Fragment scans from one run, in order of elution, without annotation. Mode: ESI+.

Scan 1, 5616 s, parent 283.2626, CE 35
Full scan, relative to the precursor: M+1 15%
94.883 11
132.936 17
138.988 12
140.978 22
142.996 27
149.039 51
169.195 17
171.111 18
191.831 7
199.015 9
211.048 9
224.920 39
226.932 31
247.221 100

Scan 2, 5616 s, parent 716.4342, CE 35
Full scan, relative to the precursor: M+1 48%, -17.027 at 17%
296.010 4
297.153 5
373.015 14
375.124 6
397.171 6
401.063 8
429.384 12
430.232 5
549.396 8
595.387 30
611.122 8
669.685 6
699.315 100

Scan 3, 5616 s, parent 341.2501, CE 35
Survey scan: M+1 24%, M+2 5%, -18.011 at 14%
108.902 4
269.014 5
325.277 100

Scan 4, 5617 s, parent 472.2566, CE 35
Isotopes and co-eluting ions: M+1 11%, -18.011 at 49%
147.153 20
171.143 33
221.056 17
251.099 6
297.037 29
328.111 21
331.065 24
418.902 21
429.990 19
431.165 49
440.951 17
443.348 38
444.059 19
453.941 100

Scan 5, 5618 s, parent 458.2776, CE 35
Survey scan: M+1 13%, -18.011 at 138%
158.924 22
185.031 10
241.224 27
268.824 27
371.427 39
373.159 12
409.218 25
414.794 18
416.928 39
422.794 10
427.149 19
440.224 100
441.430 15
442.158 11

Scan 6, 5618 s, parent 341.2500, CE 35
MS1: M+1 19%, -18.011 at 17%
175.063 3
301.345 3
307.376 4
325.288 100

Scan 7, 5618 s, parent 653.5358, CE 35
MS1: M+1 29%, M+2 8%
327.155 3
389.476 4
401.420 4
443.475 11
560.481 7
589.203 4
635.636 100

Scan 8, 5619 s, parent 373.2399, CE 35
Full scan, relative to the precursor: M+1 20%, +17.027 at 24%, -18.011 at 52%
173.083 5
183.072 7
229.288 6
265.309 12
279.335 14
319.331 5
329.282 5
337.308 8
339.256 9
341.018 6
354.306 47
355.273 100
356.280 12
363.757 5

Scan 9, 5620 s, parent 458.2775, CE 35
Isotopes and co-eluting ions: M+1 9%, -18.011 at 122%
271.087 13
281.206 11
287.968 23
356.435 19
373.088 9
394.742 10
409.223 14
412.222 8
429.682 34
439.885 57
440.852 73
441.505 100

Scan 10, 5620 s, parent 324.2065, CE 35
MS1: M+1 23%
212.144 4
268.217 100

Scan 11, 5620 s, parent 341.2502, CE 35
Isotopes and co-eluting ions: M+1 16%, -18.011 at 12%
157.103 3
175.051 3
193.115 3
246.968 9
296.710 4
307.355 6
325.276 100

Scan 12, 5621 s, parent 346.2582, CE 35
186.059 13
211.049 8
221.120 20
227.017 8
235.022 14
248.744 11
267.073 9
279.161 25
286.949 10
292.978 22
310.243 50
314.994 10
328.272 100
329.172 31

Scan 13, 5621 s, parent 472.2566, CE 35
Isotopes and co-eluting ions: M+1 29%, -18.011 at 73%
195.200 19
205.100 26
344.920 22
351.026 79
360.774 23
386.845 14
423.172 23
426.217 39
430.996 33
436.210 55
437.014 38
448.748 42
454.380 100
455.361 29

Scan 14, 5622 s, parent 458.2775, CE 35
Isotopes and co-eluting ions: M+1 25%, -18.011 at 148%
196.047 15
204.997 9
205.941 9
226.904 8
337.854 8
340.384 10
349.095 33
353.294 19
377.191 9
417.237 15
422.482 30
427.432 14
440.388 100
441.270 17

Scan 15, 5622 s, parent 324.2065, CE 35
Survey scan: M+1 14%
268.168 100

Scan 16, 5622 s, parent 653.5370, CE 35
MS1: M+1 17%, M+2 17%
198.812 10
265.225 7
310.078 8
313.326 5
383.356 6
387.312 5
406.869 5
439.262 8
537.052 10
608.184 8
617.335 8
624.850 6
635.574 100
636.317 15

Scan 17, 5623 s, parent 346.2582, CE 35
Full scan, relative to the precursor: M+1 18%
154.912 22
169.154 24
183.149 9
197.140 9
221.239 12
231.193 8
269.061 22
293.345 29
297.135 12
310.213 11
311.088 14
315.124 20
328.258 100
329.131 21

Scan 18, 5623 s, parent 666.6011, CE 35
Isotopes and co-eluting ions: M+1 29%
346.284 100
479.421 26
486.258 33
583.227 87
625.631 20
649.538 98

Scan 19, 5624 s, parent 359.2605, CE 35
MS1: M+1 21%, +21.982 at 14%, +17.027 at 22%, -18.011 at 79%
175.134 3
251.304 26
265.280 12
323.394 6
341.296 100
342.104 4

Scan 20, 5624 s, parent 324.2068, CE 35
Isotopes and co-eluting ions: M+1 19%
268.168 100

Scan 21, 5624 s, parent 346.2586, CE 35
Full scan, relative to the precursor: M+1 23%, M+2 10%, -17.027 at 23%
124.968 24
168.976 23
177.064 54
211.195 31
235.090 52
245.300 16
279.237 100
300.073 46
310.300 62
314.700 28
315.344 17
328.151 91
328.937 71
337.301 42

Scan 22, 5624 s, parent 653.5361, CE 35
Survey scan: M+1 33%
341.325 8
371.305 28
383.162 9
389.329 14
438.472 7
443.480 47
453.343 5
469.544 7
599.553 19
611.913 29
628.385 11
635.641 100

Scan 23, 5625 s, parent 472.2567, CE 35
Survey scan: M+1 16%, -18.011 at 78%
283.069 24
312.193 30
365.289 16
380.083 18
383.353 19
419.006 16
426.331 24
431.014 21
437.085 19
440.147 25
441.407 50
444.047 24
453.532 25
454.295 100

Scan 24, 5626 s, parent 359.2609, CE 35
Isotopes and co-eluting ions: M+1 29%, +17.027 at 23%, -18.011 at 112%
233.255 4
247.167 5
251.278 37
265.291 9
315.318 5
323.367 3
341.354 100

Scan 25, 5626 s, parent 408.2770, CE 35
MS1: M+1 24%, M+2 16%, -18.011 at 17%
135.008 21
151.145 40
173.146 20
204.249 13
207.247 37
240.958 19
268.155 16
318.999 42
340.849 23
359.041 22
373.302 30
377.085 26
390.291 100
391.046 21

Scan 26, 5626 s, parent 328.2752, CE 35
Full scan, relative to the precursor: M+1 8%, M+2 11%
157.933 3
214.142 5
228.043 5
250.309 9
279.133 7
292.280 5
296.706 5
297.311 15
310.209 100
311.189 8

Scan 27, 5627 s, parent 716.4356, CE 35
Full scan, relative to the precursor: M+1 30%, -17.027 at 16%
373.407 4
595.179 13
655.252 6
656.467 4
681.253 3
698.701 13
699.311 100

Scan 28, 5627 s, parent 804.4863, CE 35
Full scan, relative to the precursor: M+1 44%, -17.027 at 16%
327.222 7
352.952 7
367.024 6
373.091 7
381.271 4
417.114 4
460.864 8
529.752 9
593.229 8
769.283 4
786.109 12
787.400 100

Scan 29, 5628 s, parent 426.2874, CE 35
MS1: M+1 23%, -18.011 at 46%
186.891 7
209.005 10
270.720 6
281.097 7
331.359 9
332.246 7
339.259 8
372.866 7
380.307 8
385.176 6
394.695 7
398.275 5
408.116 100
409.178 6

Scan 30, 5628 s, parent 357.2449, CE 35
247.193 3
251.165 38
265.304 12
323.150 5
341.387 100

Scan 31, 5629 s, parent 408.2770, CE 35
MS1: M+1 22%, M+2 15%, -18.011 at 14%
146.993 37
183.054 42
267.729 56
339.357 36
341.324 36
342.667 50
357.187 46
359.179 100
367.254 63
372.280 45
373.212 47
389.240 42
390.155 77
390.814 51

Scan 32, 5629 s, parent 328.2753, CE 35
144.065 4
214.221 8
250.242 6
279.228 9
282.189 4
292.279 4
297.130 21
310.192 100
311.005 8

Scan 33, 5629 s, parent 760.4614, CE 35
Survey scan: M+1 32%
351.188 42
372.987 29
445.099 11
487.150 14
523.244 26
593.562 24
639.766 27
657.599 17
714.026 26
742.642 47
743.323 100

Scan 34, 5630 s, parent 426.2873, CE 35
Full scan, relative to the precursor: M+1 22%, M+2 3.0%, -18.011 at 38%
152.956 9
163.140 12
197.101 9
263.117 10
296.130 5
311.152 7
318.911 9
339.709 6
353.976 7
373.041 5
377.709 14
390.025 9
391.016 8
408.161 100

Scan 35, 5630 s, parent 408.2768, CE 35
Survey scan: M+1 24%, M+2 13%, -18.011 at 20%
135.168 19
157.144 17
171.023 18
260.326 24
261.237 26
265.282 30
275.312 19
286.954 35
293.031 24
341.290 42
359.257 47
373.391 47
390.406 100
391.239 45

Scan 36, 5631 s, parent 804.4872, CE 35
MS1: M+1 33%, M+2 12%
225.043 4
269.020 7
357.244 5
373.309 12
396.819 8
401.345 6
547.580 5
551.203 4
595.427 5
671.787 5
683.089 10
743.205 5
786.280 8
787.395 100

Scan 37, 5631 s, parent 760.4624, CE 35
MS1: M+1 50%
223.266 7
373.346 6
483.545 3
533.006 4
551.394 5
595.077 4
639.380 10
655.267 4
673.748 7
699.280 4
724.466 7
725.123 6
743.357 100

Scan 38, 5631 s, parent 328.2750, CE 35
200.024 3
228.209 3
248.993 4
250.257 8
279.156 11
297.283 14
310.296 100
311.221 7

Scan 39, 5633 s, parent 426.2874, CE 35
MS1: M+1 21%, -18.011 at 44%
120.868 10
185.114 10
320.369 14
339.299 18
355.199 10
357.105 14
357.987 9
366.208 16
385.298 12
390.063 11
391.113 16
408.185 100
409.164 18
409.899 25

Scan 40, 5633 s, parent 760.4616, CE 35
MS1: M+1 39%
224.986 3
639.456 7
655.325 11
681.114 7
742.297 5
743.347 100

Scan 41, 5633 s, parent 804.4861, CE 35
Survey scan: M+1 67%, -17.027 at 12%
269.036 11
309.301 4
325.212 6
357.268 11
359.068 9
552.045 7
639.651 8
662.996 6
683.518 16
743.360 6
760.015 6
776.338 13
787.296 100
794.929 7

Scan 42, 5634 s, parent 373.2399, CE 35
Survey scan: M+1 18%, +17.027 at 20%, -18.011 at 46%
189.134 3
250.779 5
277.180 3
279.179 10
281.277 8
336.268 5
337.247 8
338.357 4
341.150 6
354.401 58
355.317 100
356.328 6
364.032 3

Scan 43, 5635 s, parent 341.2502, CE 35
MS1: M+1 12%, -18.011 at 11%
120.897 5
159.109 8
169.065 5
173.042 7
211.059 3
295.370 4
305.174 10
323.279 100

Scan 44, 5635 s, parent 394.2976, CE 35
142.983 29
159.860 21
173.141 100
288.260 63
340.677 25
351.041 36
353.052 44
358.352 46
363.120 34
375.689 29
377.429 37

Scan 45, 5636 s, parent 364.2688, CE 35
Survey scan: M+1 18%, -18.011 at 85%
113.092 26
147.080 16
152.944 16
155.094 15
156.092 22
170.891 22
277.266 17
315.115 30
329.385 15
333.243 45
340.877 36
346.197 94
346.902 51
354.939 100

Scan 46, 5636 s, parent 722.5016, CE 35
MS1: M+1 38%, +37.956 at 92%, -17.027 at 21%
246.987 6
291.096 14
322.782 8
475.693 6
534.285 11
535.592 4
617.298 7
661.183 12
687.677 6
705.384 100

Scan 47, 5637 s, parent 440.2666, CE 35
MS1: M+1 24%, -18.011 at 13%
146.975 20
211.101 35
240.751 17
264.136 17
357.943 20
387.049 19
389.133 30
391.417 17
394.086 29
403.942 28
405.370 38
421.777 100
422.424 97
425.304 24

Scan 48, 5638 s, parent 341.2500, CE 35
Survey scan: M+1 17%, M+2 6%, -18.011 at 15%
155.129 3
159.005 5
168.898 3
173.083 9
210.985 4
305.309 7
323.317 100

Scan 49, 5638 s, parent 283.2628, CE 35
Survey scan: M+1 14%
100.943 10
121.136 10
135.092 7
137.018 10
149.062 14
165.064 6
170.932 8
224.989 7
227.067 9
239.068 7
241.108 11
247.222 55
255.263 7
265.214 100

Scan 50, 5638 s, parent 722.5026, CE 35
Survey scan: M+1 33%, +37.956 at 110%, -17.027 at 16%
291.186 12
448.066 4
487.167 4
617.350 3
619.538 3
654.430 3
661.617 4
677.520 3
687.361 3
704.543 31
705.475 100

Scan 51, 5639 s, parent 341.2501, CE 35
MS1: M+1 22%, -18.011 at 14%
143.101 5
158.948 5
164.069 6
166.909 5
169.065 12
173.075 9
215.232 4
245.179 4
247.297 14
277.314 6
289.909 5
299.328 8
305.261 5
323.353 100

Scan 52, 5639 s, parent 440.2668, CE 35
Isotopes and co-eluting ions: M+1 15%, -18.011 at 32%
141.002 11
171.146 11
175.008 11
201.189 12
209.029 18
231.221 10
264.999 15
342.918 17
346.335 11
353.348 10
366.171 21
381.063 12
405.044 23
422.259 100

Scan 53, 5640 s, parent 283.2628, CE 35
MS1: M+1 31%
100.916 11
115.114 6
121.059 14
123.020 12
135.063 14
143.057 8
149.126 12
150.991 6
155.061 9
176.948 5
225.075 15
247.260 68
265.148 100
266.219 5

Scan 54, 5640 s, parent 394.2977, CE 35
134.904 28
153.158 17
157.075 17
163.031 16
199.005 14
219.237 28
235.291 18
254.010 14
263.050 50
327.113 89
345.009 100
353.231 36
359.134 42
376.292 88

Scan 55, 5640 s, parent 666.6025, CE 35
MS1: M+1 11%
314.190 11
404.380 43
497.492 18
560.512 100
580.807 21
594.394 81
607.937 40
614.217 49
630.517 56
648.431 66
649.590 44

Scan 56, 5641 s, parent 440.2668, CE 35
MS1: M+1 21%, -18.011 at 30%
127.004 23
186.927 30
196.791 21
207.203 67
211.169 30
277.330 24
353.295 46
387.076 100
391.323 47
392.398 38
404.914 83
421.443 32
422.095 69
423.213 69

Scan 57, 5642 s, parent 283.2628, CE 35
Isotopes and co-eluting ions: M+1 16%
94.903 4
100.884 10
124.930 3
135.041 15
149.171 16
163.064 7
193.057 3
212.914 8
225.052 9
230.247 3
247.212 60
265.184 100

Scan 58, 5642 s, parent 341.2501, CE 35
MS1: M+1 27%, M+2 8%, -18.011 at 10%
109.039 3
249.250 5
283.146 3
325.262 100

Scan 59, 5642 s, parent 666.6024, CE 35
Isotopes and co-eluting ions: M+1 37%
262.191 32
294.014 24
354.683 15
401.803 66
494.061 26
562.373 18
584.772 71
605.258 27
608.334 42
617.550 27
630.878 29
648.049 100
648.676 27

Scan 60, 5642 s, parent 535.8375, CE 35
198.804 25
201.039 31
301.358 15
362.998 21
394.375 47
475.252 21
484.413 16
488.729 19
491.976 100
498.970 17
504.460 91
517.369 55
518.242 28
521.165 32

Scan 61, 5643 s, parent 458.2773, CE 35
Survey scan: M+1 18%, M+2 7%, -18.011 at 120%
182.941 30
188.161 13
204.850 38
227.172 29
322.975 14
344.257 11
356.063 10
356.848 24
393.772 30
400.008 17
404.997 21
419.952 9
426.893 22
440.469 100

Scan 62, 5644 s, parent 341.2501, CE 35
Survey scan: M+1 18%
249.245 5
307.360 7
325.197 100

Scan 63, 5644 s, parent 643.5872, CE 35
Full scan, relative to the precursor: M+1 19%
287.179 100
434.313 63
504.994 33
567.223 56
625.290 95

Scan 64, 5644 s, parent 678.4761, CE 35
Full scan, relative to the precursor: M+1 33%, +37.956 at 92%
264.942 5
335.071 5
422.509 3
614.092 4
651.790 8
660.159 4
661.401 100

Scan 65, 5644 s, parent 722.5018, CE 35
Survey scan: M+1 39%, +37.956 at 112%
235.205 7
289.206 4
291.285 12
315.111 12
335.168 13
409.275 8
599.271 5
617.354 11
655.075 12
661.341 6
668.434 4
703.882 23
705.367 100
706.568 4

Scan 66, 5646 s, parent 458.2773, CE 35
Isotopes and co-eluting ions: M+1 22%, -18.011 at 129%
134.976 5
161.107 5
172.864 5
207.192 7
211.268 5
289.334 5
297.268 14
403.779 6
408.979 25
422.391 24
423.481 13
427.054 30
440.189 100
441.352 19

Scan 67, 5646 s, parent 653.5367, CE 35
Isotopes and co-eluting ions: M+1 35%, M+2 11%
313.078 4
383.460 5
389.157 9
391.387 5
403.333 4
443.497 8
478.413 3
599.641 3
612.210 4
635.606 100

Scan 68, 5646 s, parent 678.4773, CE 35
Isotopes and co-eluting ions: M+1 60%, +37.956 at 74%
309.337 6
535.048 4
554.819 3
661.290 100
661.974 5

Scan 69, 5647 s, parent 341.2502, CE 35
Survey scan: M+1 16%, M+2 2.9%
175.035 4
307.337 5
325.248 100

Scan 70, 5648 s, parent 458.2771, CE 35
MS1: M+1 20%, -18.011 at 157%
206.995 13
243.135 7
267.313 11
283.195 5
358.352 14
371.407 7
407.976 11
409.309 19
412.051 10
416.756 4
426.658 4
439.478 25
440.343 100
444.911 17

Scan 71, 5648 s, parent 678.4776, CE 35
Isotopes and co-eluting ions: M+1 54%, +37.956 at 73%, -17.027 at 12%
279.164 5
291.334 6
535.357 4
557.165 5
573.363 6
623.739 4
661.355 100

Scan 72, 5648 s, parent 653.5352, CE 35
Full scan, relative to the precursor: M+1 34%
363.181 5
388.195 3
401.487 6
445.375 9
466.401 3
467.464 4
552.312 4
599.269 3
599.889 3
612.046 6
627.582 4
635.680 100

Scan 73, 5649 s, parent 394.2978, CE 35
120.951 56
150.927 11
323.210 55
327.346 85
344.823 31
353.345 36
358.941 9
362.251 24
364.168 36
367.060 17
376.106 100
377.407 47

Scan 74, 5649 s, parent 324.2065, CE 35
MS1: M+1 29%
268.167 100

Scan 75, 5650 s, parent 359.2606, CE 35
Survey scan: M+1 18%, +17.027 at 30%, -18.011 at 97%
247.277 9
251.245 31
265.281 14
323.346 3
341.245 100

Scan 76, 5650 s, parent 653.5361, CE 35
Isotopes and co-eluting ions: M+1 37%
313.054 3
383.181 4
389.328 8
401.352 7
473.459 4
474.914 14
541.354 5
619.503 4
635.689 100
636.553 4

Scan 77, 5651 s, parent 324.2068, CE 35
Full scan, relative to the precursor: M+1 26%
212.043 4
268.214 100

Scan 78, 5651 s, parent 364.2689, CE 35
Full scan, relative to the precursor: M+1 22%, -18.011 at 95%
136.841 28
187.194 39
193.102 56
250.960 40
255.022 57
262.181 40
277.174 47
284.026 31
323.100 60
326.123 40
328.209 28
329.402 43
346.214 60
347.147 100

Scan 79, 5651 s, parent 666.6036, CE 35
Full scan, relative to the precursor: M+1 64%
325.260 43
355.366 47
363.262 32
377.338 35
457.389 52
466.455 46
469.739 45
520.908 67
538.493 88
543.457 36
569.949 100
620.849 93
648.076 95
649.325 38

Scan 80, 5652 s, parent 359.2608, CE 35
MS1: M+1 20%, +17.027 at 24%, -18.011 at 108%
265.296 24
323.224 6
341.310 100

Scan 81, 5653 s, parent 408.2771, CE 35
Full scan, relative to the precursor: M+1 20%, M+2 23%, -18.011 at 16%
141.125 28
143.090 25
189.072 33
225.240 39
249.072 28
257.854 45
266.912 23
292.076 20
297.088 31
337.323 37
350.185 42
355.355 31
390.245 70
390.985 100

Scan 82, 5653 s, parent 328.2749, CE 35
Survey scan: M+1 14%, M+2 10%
213.925 4
228.251 4
250.233 9
279.137 9
297.132 16
310.219 100
311.251 3

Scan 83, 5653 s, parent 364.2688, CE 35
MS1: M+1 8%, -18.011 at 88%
120.960 21
141.066 13
146.957 9
159.030 10
193.166 7
235.140 7
277.230 8
306.218 13
312.280 19
320.152 17
320.886 10
328.887 38
346.072 66
347.353 100

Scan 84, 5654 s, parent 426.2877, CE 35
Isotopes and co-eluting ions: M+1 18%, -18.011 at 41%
153.100 20
161.979 23
162.925 11
255.318 16
306.093 10
339.364 17
355.271 18
378.725 7
380.108 17
385.017 7
390.299 28
391.192 18
407.385 11
408.189 100

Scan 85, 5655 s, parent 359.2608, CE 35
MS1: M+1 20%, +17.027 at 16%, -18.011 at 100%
233.228 3
247.225 6
251.309 36
265.283 14
341.278 100

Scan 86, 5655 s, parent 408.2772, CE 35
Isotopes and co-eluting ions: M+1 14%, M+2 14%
149.012 9
225.109 37
265.151 16
285.111 36
286.945 12
299.174 35
310.146 15
319.317 28
335.157 11
359.189 54
361.821 100
377.094 33
390.478 59
391.170 9

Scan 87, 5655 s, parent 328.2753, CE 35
214.122 9
250.253 6
279.336 12
282.198 7
296.957 14
310.209 100

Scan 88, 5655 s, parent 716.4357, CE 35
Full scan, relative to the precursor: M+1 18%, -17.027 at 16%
251.143 5
265.023 9
357.033 7
373.136 12
416.741 15
463.116 6
488.199 13
584.451 5
595.177 29
655.498 7
671.796 5
680.595 8
698.480 43
699.395 100

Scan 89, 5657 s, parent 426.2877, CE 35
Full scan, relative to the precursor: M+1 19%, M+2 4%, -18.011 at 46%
137.001 17
257.164 16
314.060 17
327.149 15
339.166 28
359.416 23
366.841 26
379.847 16
380.835 23
382.195 17
384.953 50
390.215 50
398.217 22
408.240 100

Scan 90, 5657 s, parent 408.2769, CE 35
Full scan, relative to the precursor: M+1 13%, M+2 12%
147.073 18
208.060 28
225.025 9
249.168 13
259.309 17
265.276 67
286.690 18
320.950 12
341.685 18
355.317 63
364.377 29
373.136 41
390.299 100
391.222 78

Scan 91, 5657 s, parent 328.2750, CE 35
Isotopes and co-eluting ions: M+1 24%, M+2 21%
129.017 3
214.156 5
228.022 5
279.272 6
283.073 3
297.087 17
310.236 100

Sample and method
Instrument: LTQ-FT (Thermo Fisher Scientific)
Sample: blank injection
Data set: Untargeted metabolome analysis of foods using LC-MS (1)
